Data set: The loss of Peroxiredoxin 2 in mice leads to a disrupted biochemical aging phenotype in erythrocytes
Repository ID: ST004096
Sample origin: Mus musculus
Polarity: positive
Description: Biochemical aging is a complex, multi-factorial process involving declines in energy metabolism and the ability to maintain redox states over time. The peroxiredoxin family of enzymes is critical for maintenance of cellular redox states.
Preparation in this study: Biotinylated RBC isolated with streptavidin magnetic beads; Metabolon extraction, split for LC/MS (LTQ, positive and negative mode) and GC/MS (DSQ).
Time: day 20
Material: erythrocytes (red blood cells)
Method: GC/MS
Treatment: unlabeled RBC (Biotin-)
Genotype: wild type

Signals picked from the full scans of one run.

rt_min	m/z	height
17.31	177.1	1.2e5
17.31	266.2	9.4e4
17.31	414.7	6.7e4
17.32	354.5	7.2e4
17.32	131.2	8.8e4
17.32	284.2	8.3e4
17.32	279.7	7.7e4
17.32	268.1	7.1e4
17.33	190.2	7.3e4
17.33	343.6	9.8e4
17.33	253.0	9.3e4
17.33	203.9	7.1e4
17.33	329.2	6.9e4
17.33	254.1	6.8e4
17.34	133.7	7.3e4
17.34	96.6	6.7e4
17.34	59.1	1.1e5
17.34	206.1	2.9e5
17.34	222.1	6.5e4
17.35	430.1	9.4e4
17.35	295.1	7.8e4
17.36	149.1	1.0e5
17.36	115.2	9.1e4
17.36	356.1	6.7e4
17.36	163.1	6.7e4
17.37	251.2	8.6e4
17.37	328.1	6.6e4
17.37	222.2	6.4e4
17.37	280.2	1.7e5
17.37	205.9	1.6e5
17.37	148.1	1.3e5
17.37	119.2	6.5e4
17.38	72.0	9.6e4
17.39	189.4	6.5e4
17.39	311.1	8.9e4
17.39	209.9	8.0e4
17.39	162.8	6.5e4
17.39	267.1	2.3e5
17.39	133.9	7.0e4
17.40	96.0	2.6e5
17.40	190.7	1.8e5
17.40	248.7	8.2e4
17.41	340.3	9.1e4
17.41	124.4	6.9e4
17.41	311.3	3.2e5
17.41	128.9	6.8e4
17.42	312.2	1.4e5
17.42	117.2	7.9e4
17.42	204.2	7.5e4
17.42	134.6	6.8e4
17.42	89.1	8.7e4
17.42	57.1	6.7e4
17.43	280.2	1.5e5
17.43	146.0	8.7e4
17.43	295.2	7.2e4
17.43	114.7	6.8e4
17.44	178.1	6.5e4
17.44	340.1	1.4e5
17.44	197.2	9.6e4
17.45	204.8	1.5e5
17.45	342.1	2.0e5
17.45	430.2	9.2e4
17.45	58.7	6.4e4
17.47	72.3	2.4e5
17.47	205.7	1.7e5
17.48	145.5	7.6e4
17.48	223.1	7.0e4
17.48	96.2	2.1e5
17.49	59.2	8.6e4
17.49	97.2	8.2e4
17.49	205.2	1.9e5
17.49	249.0	1.2e5
17.49	430.3	9.4e4
17.49	264.8	1.1e5
17.49	78.1	7.6e4
17.50	265.1	2.4e5
17.50	325.1	2.2e5
17.50	283.5	7.6e4
17.50	96.6	6.5e4
17.51	339.6	8.7e4
17.51	132.4	6.9e4
17.51	85.1	6.5e4
17.52	279.3	8.9e4
17.53	356.1	8.3e4
17.53	57.1	6.7e4
17.53	205.8	2.0e5
17.53	205.0	1.6e5
17.54	340.4	9.6e4
17.54	163.4	7.8e4
17.54	177.1	1.3e5
17.54	220.7	1.1e5
17.54	204.0	6.6e4
17.55	131.1	7.6e4
17.55	328.1	6.6e4
17.55	205.2	1.6e5
17.55	354.7	1.0e5
17.55	269.0	8.2e4
17.55	190.2	7.9e4
17.56	197.2	1.0e5
17.56	134.3	6.8e4
17.56	163.0	7.5e4
17.57	148.1	1.6e5
17.57	415.1	1.2e5
17.58	135.1	1.1e5
17.58	146.2	9.5e4
17.58	117.0	6.8e4
17.58	279.1	8.5e4
17.59	149.0	1.2e5
17.59	95.3	7.2e4
17.59	431.2	7.0e4
17.59	253.1	9.2e4
17.59	326.1	9.8e4
17.59	340.0	7.8e4
17.60	265.1	1.4e5
17.60	401.1	7.8e4
17.60	179.2	7.2e4
17.61	77.1	8.7e4
17.61	264.7	6.4e4
17.61	204.7	1.1e5
17.61	327.4	7.4e4
17.61	103.0	7.8e4
17.61	149.2	6.5e4
17.62	203.2	1.2e5
17.62	338.6	6.8e4
17.62	163.1	6.4e4
17.62	269.0	8.9e4
17.62	210.1	7.5e4
17.62	131.2	7.0e4
17.62	219.1	6.5e4
17.63	356.1	8.4e4
17.63	265.6	7.1e4
17.63	266.4	9.2e4
17.64	251.0	8.6e4
17.64	278.5	7.4e4
17.64	295.2	9.4e4
17.65	283.2	1.6e5
17.65	55.1	1.0e5
17.66	176.5	7.6e4
17.66	269.1	6.8e4
17.67	343.2	1.6e5
17.67	415.2	8.9e4
17.67	280.2	1.4e5
17.67	146.3	9.6e4
17.67	149.0	8.2e4
17.67	145.4	8.3e4
17.67	179.1	7.7e4
17.68	354.5	7.8e4
17.68	89.2	6.5e4
17.68	430.1	1.0e5
17.69	267.2	1.8e5
17.69	71.9	1.1e5
17.69	59.1	1.0e5
17.69	118.9	7.1e4
17.69	205.9	1.7e5
17.69	356.2	7.7e4
17.70	95.4	8.4e4
17.70	119.1	8.7e4
17.72	135.2	1.0e5
17.72	264.4	8.1e4
17.72	190.0	7.7e4
17.72	162.8	6.8e4
17.72	340.2	9.3e4
17.72	131.1	8.6e4
17.72	268.2	7.3e4
17.73	328.1	7.3e4
17.73	428.8	6.9e4
17.73	269.0	6.8e4
17.74	266.6	1.3e5
17.74	204.3	8.6e4
17.74	222.2	8.6e4
17.75	220.6	8.3e4
17.75	339.6	7.6e4
17.75	162.9	1.2e5
17.75	190.4	7.2e4
17.76	205.0	1.3e5
17.76	145.7	6.5e4
17.76	266.1	6.7e4
17.77	131.2	7.5e4
17.78	194.2	8.6e4
17.78	134.1	7.8e4
17.78	95.3	7.0e4
17.79	177.2	6.6e4
17.79	357.2	6.5e4
17.79	204.5	6.5e4
17.79	210.1	9.2e4
17.79	279.7	8.4e4
17.80	203.7	7.3e4
17.80	326.1	9.1e4
17.80	59.3	7.2e4
17.80	163.1	7.1e4
17.81	72.0	1.4e5
17.81	251.0	8.6e4
17.81	149.1	1.1e5
17.81	190.5	9.3e4
17.81	415.2	8.5e4
17.81	222.7	6.9e4
17.82	268.1	8.7e4
17.82	219.1	7.3e4
17.83	194.1	7.3e4
17.84	280.2	1.0e5
